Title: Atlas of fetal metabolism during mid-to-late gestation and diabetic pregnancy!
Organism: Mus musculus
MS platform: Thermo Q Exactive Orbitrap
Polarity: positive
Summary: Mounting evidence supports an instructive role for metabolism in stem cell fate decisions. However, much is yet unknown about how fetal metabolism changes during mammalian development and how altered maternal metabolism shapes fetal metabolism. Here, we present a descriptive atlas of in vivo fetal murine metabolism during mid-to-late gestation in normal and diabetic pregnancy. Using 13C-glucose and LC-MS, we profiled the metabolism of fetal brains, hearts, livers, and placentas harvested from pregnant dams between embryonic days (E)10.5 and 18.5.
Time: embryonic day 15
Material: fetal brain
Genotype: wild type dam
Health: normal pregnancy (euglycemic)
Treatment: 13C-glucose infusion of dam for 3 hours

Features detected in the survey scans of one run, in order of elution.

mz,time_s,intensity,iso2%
343.2944,114,2.0e5,-
244.2265,114,1.8e5,-
188.1641,114,1.7e5,-
416.3358,114,1.7e5,-
414.3203,114,9.6e4,-
292.2110,117,1.5e5,-
221.1694,117,1.4e5,-
219.1124,117,1.3e5,-
246.2421,117,1.3e5,-
111.1169,117,1.3e5,-
198.1486,117,1.2e5,-
257.1486,117,7.4e4,-
377.3444,117,7.3e4,-
171.1012,120,1.9e5,-
217.1065,120,1.9e5,-
216.1590,120,1.9e5,-
218.1382,120,1.6e5,-
158.1172,120,1.5e5,-
240.1417,120,1.5e5,-
186.1121,120,1.4e5,-
125.0959,120,1.2e5,-
121.1011,120,1.2e5,-
203.1384,120,9.5e4,-
172.0964,120,8.7e4,-
169.0855,120,8.4e4,-
189.1129,120,7.7e4,-
137.0806,123,8.4e4,-
212.0819,123,7.5e4,-
212.1033,123,7.1e4,-
146.1172,127,1.2e5,-
125.0708,127,1.1e5,-
212.1770,127,1.0e5,-
381.2964,127,8.6e4,-
144.1016,127,5.1e4,-
367.3348,127,3.1e4,-
212.0111,130,1.2e5,-
130.0861,130,7.8e4,-
304.2108,130,6.2e4,-
162.1121,130,5.7e4,-
101.0712,130,5.3e4,-
212.1082,130,4.2e4,-
233.1491,130,3.0e4,-
151.0962,133,1.4e5,-
168.1227,133,1.0e5,-
212.1051,133,9.6e4,-
382.1993,133,5.9e4,-
445.1635,133,5.3e4,-
180.0651,133,3.3e4,-
230.1017,133,2.7e4,-
208.1540,137,1.6e5,-
173.1281,137,1.1e5,-
100.0759,137,6.7e4,-
112.0870,137,6.4e4,-
235.0798,137,5.3e4,-
155.0811,137,3.8e4,-
177.0316,137,3.6e4,-
134.0809,137,3.4e4,-
171.1373,137,2.9e4,-
579.3670,137,2.5e4,-
144.0652,140,1.2e5,-
212.0144,140,1.1e5,-
234.1330,140,8.8e4,-
86.0604,140,8.4e4,-
423.1817,140,5.0e4,-
301.1060,140,3.4e4,-
212.0322,140,2.7e4,-
509.1831,143,1.2e5,-
212.0779,143,2.1e4,-
161.0917,146,4.4e4,-
223.1169,146,2.9e4,-
329.0039,146,2.8e4,-
160.0965,149,1.1e5,-
380.0857,149,8.1e4,-
127.0501,149,7.2e4,-
243.0968,149,6.1e4,-
235.1179,149,6.0e4,-
123.0910,149,5.5e4,-
150.0580,149,5.1e4,-
476.1660,149,4.8e4,-
214.2523,149,2.2e4,-
146.9800,153,1.5e5,-
176.0372,153,7.6e4,-
212.0587,153,7.5e4,-
102.0552,153,7.3e4,-
154.0494,153,5.4e4,-
286.0231,153,4.3e4,-
170.0921,153,3.3e4,-
124.0967,153,2.2e4,-
261.0644,153,2.1e4,-
136.0390,153,1.7e4,-
372.3461,156,2.4e4,-
146.1649,156,1.6e4,-
434.3332,156,1.2e4,-
123.0711,159,4.9e4,-
244.1536,159,3.5e4,-
203.1832,159,2.5e4,-
123.0513,159,2.5e4,-
244.9968,162,6.1e4,-
123.0181,162,3.8e4,-
256.0582,162,3.2e4,-
265.0788,162,2.3e4,-
199.1074,162,1.5e4,-
99.0555,162,1.3e4,-
139.0751,162,1.3e4,-
147.0761,165,4.2e4,-
128.9533,165,2.7e4,-
269.1489,165,2.1e4,-
171.0532,165,1.1e4,-
166.9746,165,1.1e4,-
212.0687,165,1.1e4,-
271.0739,169,8.2e4,-
297.1435,169,5.9e4,-
209.0684,169,4.6e4,-
461.1795,169,1.8e4,-
266.1378,169,1.8e4,-
317.1532,169,1.3e4,-
167.0733,169,1.2e4,-
452.3202,169,1.1e4,-
235.1365,169,1.0e4,-
212.1269,172,9.8e4,-
219.1334,172,7.1e4,-
189.1230,172,5.3e4,-
304.2988,172,5.1e4,-
115.0503,172,2.3e4,-
204.0323,172,2.2e4,-
144.9272,172,1.4e4,-
247.1283,172,1.3e4,-
281.1486,172,1.3e4,-
122.0600,172,1.0e4,-
402.3927,172,9.9e3,-
164.0372,175,4.4e4,-
269.1599,175,1.9e4,-
124.0392,175,1.6e4,-
279.1332,175,1.5e4,-
85.0280,175,1.3e4,-
261.1438,175,1.3e4,-
234.0653,175,1.2e4,-
286.1024,178,1.0e5,-
150.0547,178,4.6e4,-
154.0606,178,3.9e4,-
136.0213,178,3.8e4,-
219.0180,178,3.5e4,-
232.1417,178,2.5e4,-
170.0808,178,2.1e4,-
308.0841,178,1.3e4,-
129.0657,178,1.1e4,-
231.1335,178,1.1e4,-
225.0898,178,9.4e3,-
309.3253,182,9.8e4,-
240.1012,182,6.3e4,-
148.1328,182,5.9e4,-
168.1016,182,3.9e4,-
462.1502,182,2.9e4,-
229.0814,182,2.8e4,-
224.0910,182,2.7e4,-
241.1042,182,1.9e4,-
233.1506,182,1.8e4,-
117.0547,182,1.6e4,-
227.1018,182,1.6e4,-
316.1495,182,1.5e4,-
221.0148,182,1.2e4,-
322.9092,182,1.0e4,-
283.1028,185,2.0e5,-
217.1178,185,6.9e4,-
206.0806,185,6.6e4,-
178.0528,185,5.5e4,-
260.1598,185,2.8e4,-
188.0914,185,2.8e4,-
232.1442,185,2.5e4,-
232.0590,185,2.4e4,-
305.0845,185,2.0e4,-
223.1073,185,1.5e4,-
118.1223,185,1.5e4,-
193.0016,185,1.2e4,-
386.1656,185,1.2e4,-
113.0710,185,1.0e4,-
143.1540,185,9.7e3,-
212.0905,188,1.7e5,-
151.0611,188,1.4e5,-
220.0320,188,8.6e4,-
169.0604,188,5.4e4,-
217.0817,188,3.5e4,-
377.1444,188,2.1e4,-
245.1175,188,2.0e4,-
180.0871,188,1.9e4,-
160.0602,188,1.9e4,-
232.0625,188,1.6e4,-
254.1012,188,1.5e4,-
230.0842,188,1.1e4,-
223.1249,188,1.0e4,-
220.1131,192,1.9e5,-
312.1292,192,1.1e5,-
220.0846,192,7.9e4,-
206.0478,192,4.7e4,-
165.0859,192,3.9e4,-
264.0810,192,2.7e4,-
232.1944,192,2.2e4,-
323.0945,192,1.8e4,-
280.1618,192,1.6e4,-
273.1437,192,1.6e4,-
166.0493,192,1.6e4,-
258.0730,195,1.2e5,-
220.1062,195,9.8e4,-
246.1136,195,8.8e4,13
220.1280,195,5.9e4,-
261.0278,195,5.7e4,-
154.9898,195,5.2e4,-
220.1029,195,4.0e4,-
220.1609,195,2.8e4,-
390.2221,195,2.7e4,-
232.1905,195,2.0e4,-
164.0914,195,2.0e4,-
232.2487,195,2.0e4,-
234.1220,195,1.2e4,-
265.1751,195,1.1e4,-
384.2195,195,1.1e4,-
200.1834,195,1.0e4,-
305.1234,195,1.0e4,-
112.0758,195,9.7e3,-
131.1065,195,9.3e3,-
202.1069,198,2.0e5,-
453.1863,198,6.9e4,-
461.2091,198,6.5e4,-
261.1201,198,4.9e4,-
113.0346,198,4.7e4,-
207.1237,198,3.2e4,-
232.1169,198,2.8e4,-
427.1537,198,1.7e4,-
180.0441,198,1.4e4,-
311.1260,198,1.3e4,-
104.0594,198,1.2e4,-
400.8860,198,1.1e4,-
480.2301,198,1.1e4,-
220.2018,201,8.6e4,-
220.0284,201,7.7e4,-
324.0904,201,6.5e4,-
479.1904,201,3.3e4,-
203.1022,201,2.8e4,-
74.0605,201,2.5e4,-
346.0722,201,2.4e4,-
189.1482,201,1.8e4,-
434.0373,201,1.8e4,-
156.9981,201,1.6e4,-
405.1983,201,1.4e4,-
218.0846,201,1.2e4,-
195.0683,201,1.1e4,-
394.0449,201,1.1e4,-
221.0585,201,1.0e4,-
374.3618,201,9.7e3,-
220.2048,205,9.6e4,-
220.1505,205,8.8e4,-
281.2942,205,8.1e4,-
220.0787,205,7.3e4,-
221.1148,205,4.5e4,-
391.9593,205,1.7e4,-
346.1599,205,1.6e4,-
134.0598,205,1.5e4,-
220.1384,205,1.5e4,-
416.0267,205,1.5e4,-
269.1000,205,1.2e4,-
110.0714,205,1.2e4,-
143.0700,205,1.2e4,-
272.1493,205,1.1e4,-
178.9859,205,1.0e4,-
274.2732,205,9.9e3,-
182.0557,208,7.9e4,-
184.0964,208,7.8e4,-
150.1122,208,4.2e4,-
203.1103,208,2.1e4,-
98.0233,208,1.8e4,-
396.9149,208,1.5e4,-
274.1640,208,1.3e4,-
251.0768,208,1.2e4,-
277.0941,208,1.2e4,-
280.0893,208,8.4e3,-
220.1543,211,1.0e5,-
220.1281,211,7.7e4,-
245.0947,211,5.7e4,-
212.1044,211,5.7e4,-
342.2011,211,4.4e4,-
220.1317,211,3.8e4,-
214.0682,211,3.0e4,-
257.1122,211,2.5e4,-
220.0721,211,2.5e4,-
262.1429,211,1.5e4,-
173.0917,211,1.5e4,-
325.1425,211,1.1e4,-
271.1132,211,1.1e4,-
146.0808,214,1.5e5,10
212.1299,214,8.7e4,-
90.0553,214,6.8e4,-
182.0477,214,4.3e4,-
195.0963,214,3.9e4,-
234.9817,214,3.0e4,-
135.0753,214,2.9e4,-
175.1074,214,1.7e4,-
255.1442,214,1.5e4,-
446.0685,214,1.3e4,-
104.0824,214,1.2e4,-
187.0960,214,1.1e4,-
245.1488,218,1.7e5,-
192.0862,218,1.7e5,8
114.0550,218,1.6e5,-
220.0318,218,8.7e4,-
190.0141,218,6.8e4,-
242.1122,218,6.5e4,-
139.0499,218,6.0e4,-
236.1122,218,1.8e4,-
278.1160,218,1.5e4,-
225.1341,218,1.4e4,-
469.1948,218,1.1e4,-
171.0760,221,8.0e4,-
213.0518,221,5.7e4,-
185.0588,221,5.5e4,-
200.0914,221,4.7e4,-
211.9958,221,4.4e4,-
126.0218,221,3.8e4,-
271.0913,221,2.6e4,-
169.0855,221,1.7e4,-
186.1234,221,1.3e4,-
438.3772,221,9.2e3,-
276.1796,224,9.3e4,-
215.1385,224,7.8e4,-
218.1018,224,4.3e4,-
258.1692,224,3.5e4,-
401.1008,224,3.0e4,-
188.0373,224,2.9e4,-
246.1442,224,2.3e4,-
225.1226,224,1.2e4,-
200.1641,224,1.1e4,-
220.1444,227,8.2e4,-
333.1757,227,5.4e4,-
146.1173,227,4.2e4,-
136.0211,227,3.4e4,-
126.0661,227,2.9e4,-
212.0739,227,2.8e4,-
139.0420,227,2.2e4,-
169.1332,227,1.6e4,-
624.2090,227,1.4e4,-
147.1012,227,1.2e4,-
231.1156,227,9.6e3,-
198.1231,227,9.3e3,-
114.0551,231,1.8e5,9
325.1528,231,8.7e4,-
115.0866,231,7.2e4,-
413.1224,231,6.5e4,-
114.0336,231,6.4e4,-
136.0480,231,4.4e4,-
220.0290,231,4.2e4,-
227.1243,231,3.7e4,-
114.0620,231,3.4e4,-
302.3044,231,2.9e4,-
114.0695,231,2.7e4,-
230.1573,231,2.1e4,-
253.0923,231,1.9e4,-
156.0651,231,1.5e4,-
208.0634,231,1.4e4,-
184.0576,231,1.4e4,-
235.0742,231,1.2e4,-
189.0866,231,1.1e4,-
154.0860,231,1.1e4,-
212.1043,234,8.2e4,-
115.0632,234,6.5e4,-
103.0541,234,5.1e4,-
149.0804,234,4.5e4,-
228.2679,234,4.4e4,-
152.0373,234,3.5e4,-
423.0826,234,2.7e4,-
180.0322,234,2.6e4,-
229.2349,234,2.4e4,-
158.0643,234,2.1e4,-
300.2886,234,1.6e4,-
279.1006,234,1.2e4,-
452.3203,234,1.1e4,-
166.0310,237,1.8e5,-
166.1066,237,1.5e5,-
166.0932,237,1.4e5,-
212.1750,237,1.1e5,-
166.0917,237,1.1e5,-
385.1956,237,1.0e5,-
181.0523,237,6.9e4,-
166.1143,237,6.5e4,-
159.1124,237,4.5e4,-
114.0982,237,4.5e4,-
118.0651,237,4.3e4,-
333.1101,237,4.1e4,-
166.0971,237,3.8e4,-
212.1083,237,3.4e4,-
114.0349,237,3.3e4,-
152.0564,237,3.1e4,-
186.0755,237,3.0e4,-
120.1152,237,2.7e4,-
77.0384,237,2.4e4,-
128.0705,237,2.2e4,-
252.0893,237,2.1e4,-
383.1799,237,2.1e4,-
357.1643,237,1.8e4,-
172.1095,237,1.4e4,-
306.1803,237,1.2e4,-
113.0598,237,9.6e3,-
